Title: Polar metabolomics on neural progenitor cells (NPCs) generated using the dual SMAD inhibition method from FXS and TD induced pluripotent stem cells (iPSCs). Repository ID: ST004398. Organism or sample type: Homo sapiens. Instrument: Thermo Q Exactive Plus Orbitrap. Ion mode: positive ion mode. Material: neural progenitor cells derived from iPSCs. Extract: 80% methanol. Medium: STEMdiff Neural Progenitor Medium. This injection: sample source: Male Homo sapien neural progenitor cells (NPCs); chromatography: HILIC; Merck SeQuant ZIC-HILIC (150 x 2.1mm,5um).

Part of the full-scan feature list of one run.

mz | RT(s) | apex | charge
368.719 | 131 | 3.2e5 | -
456.773 | 131 | 3.0e5 | -
548.345 | 131 | 2.9e5 | -
675.082 | 131 | 1.9e5 | -
469.628 | 132 | 5.7e5 | -
674.749 | 132 | 5.4e5 | -
528.998 | 132 | 5.0e5 | -
936.565 | 132 | 4.8e5 | -
390.733 | 132 | 4.8e5 | -
357.235 | 132 | 4.5e5 | -
86.997 | 132 | 4.1e5 | -
463.283 | 132 | 3.5e5 | -
89.387 | 132 | 3.4e5 | -
689.424 | 132 | 3.1e5 | -
773.960 | 132 | 2.6e5 | -
84.607 | 132 | 2.6e5 | -
796.475 | 132 | 2.5e5 | -
733.616 | 132 | 2.3e5 | -
87.052 | 132 | 2.1e5 | -
914.550 | 134 | 6.2e5 | 2
477.959 | 134 | 5.6e5 | 3
179.107 | 134 | 4.9e5 | -
86.941 | 134 | 4.8e5 | -
566.011 | 134 | 4.6e5 | 3
355.220 | 134 | 4.4e5 | -
77.269 | 134 | 3.7e5 | -
79.715 | 134 | 3.6e5 | -
74.823 | 134 | 3.5e5 | -
580.687 | 134 | 3.4e5 | -
729.933 | 134 | 3.4e5 | 2
82.161 | 134 | 3.3e5 | -
482.306 | 134 | 3.0e5 | -
439.608 | 134 | 2.9e5 | -
91.833 | 134 | 2.3e5 | -
646.067 | 134 | 2.2e5 | -
84.551 | 135 | 6.2e5 | -
564.359 | 135 | 5.8e5 | -
520.333 | 135 | 5.2e5 | -
560.328 | 135 | 3.9e5 | -
72.265 | 135 | 3.7e5 | -
504.319 | 135 | 3.7e5 | -
723.435 | 135 | 3.5e5 | -
72.377 | 135 | 3.2e5 | -
679.407 | 135 | 3.0e5 | -
616.716 | 136 | 6.0e5 | -
659.739 | 136 | 5.3e5 | -
752.450 | 136 | 5.1e5 | -
769.139 | 136 | 4.8e5 | -
215.128 | 136 | 4.2e5 | -
730.573 | 136 | 3.8e5 | -
783.815 | 136 | 3.5e5 | -
522.654 | 136 | 3.4e5 | -
754.573 | 136 | 3.0e5 | -
180.102 | 136 | 3.0e5 | -
460.293 | 136 | 2.3e5 | -
738.110 | 136 | 2.2e5 | -
484.637 | 138 | 4.5e5 | -
509.803 | 138 | 4.5e5 | -
768.470 | 138 | 4.0e5 | -
695.093 | 138 | 3.7e5 | -
725.113 | 138 | 3.5e5 | 3
177.127 | 138 | 3.0e5 | -
774.634 | 138 | 2.8e5 | -
313.321 | 138 | 2.6e5 | -
816.640 | 138 | 2.4e5 | -
658.159 | 138 | 2.3e5 | -
723.769 | 138 | 1.9e5 | -
709.769 | 139 | 5.5e5 | 3
680.419 | 139 | 4.0e5 | 3
430.265 | 139 | 3.4e5 | -
693.750 | 139 | 2.8e5 | -
827.171 | 139 | 2.8e5 | -
752.785 | 139 | 2.6e5 | -
666.077 | 139 | 2.3e5 | -
719.541 | 139 | 1.8e5 | -
388.254 | 141 | 5.8e5 | -
432.280 | 141 | 5.6e5 | -
99.092 | 141 | 3.3e5 | -
636.397 | 141 | 2.6e5 | -
772.584 | 141 | 2.3e5 | -
747.572 | 141 | 1.9e5 | -
724.445 | 142 | 5.8e5 | 3
739.119 | 142 | 5.6e5 | 1
344.227 | 142 | 5.3e5 | -
768.804 | 142 | 5.0e5 | -
753.795 | 142 | 4.2e5 | 3
797.820 | 142 | 4.0e5 | -
739.788 | 142 | 4.0e5 | -
812.496 | 142 | 3.2e5 | 3
89.060 | 142 | 2.9e5 | -
695.762 | 142 | 2.3e5 | -
300.289 | 144 | 5.6e5 | -
370.225 | 144 | 5.6e5 | -
230.175 | 144 | 2.1e5 | -
733.618 | 144 | 1.7e5 | -
300.201 | 145 | 4.8e5 | -
283.175 | 145 | 3.1e5 | -
448.180 | 145 | 2.0e5 | -
391.284 | 145 | 1.7e5 | -
420.149 | 146 | 5.5e5 | -
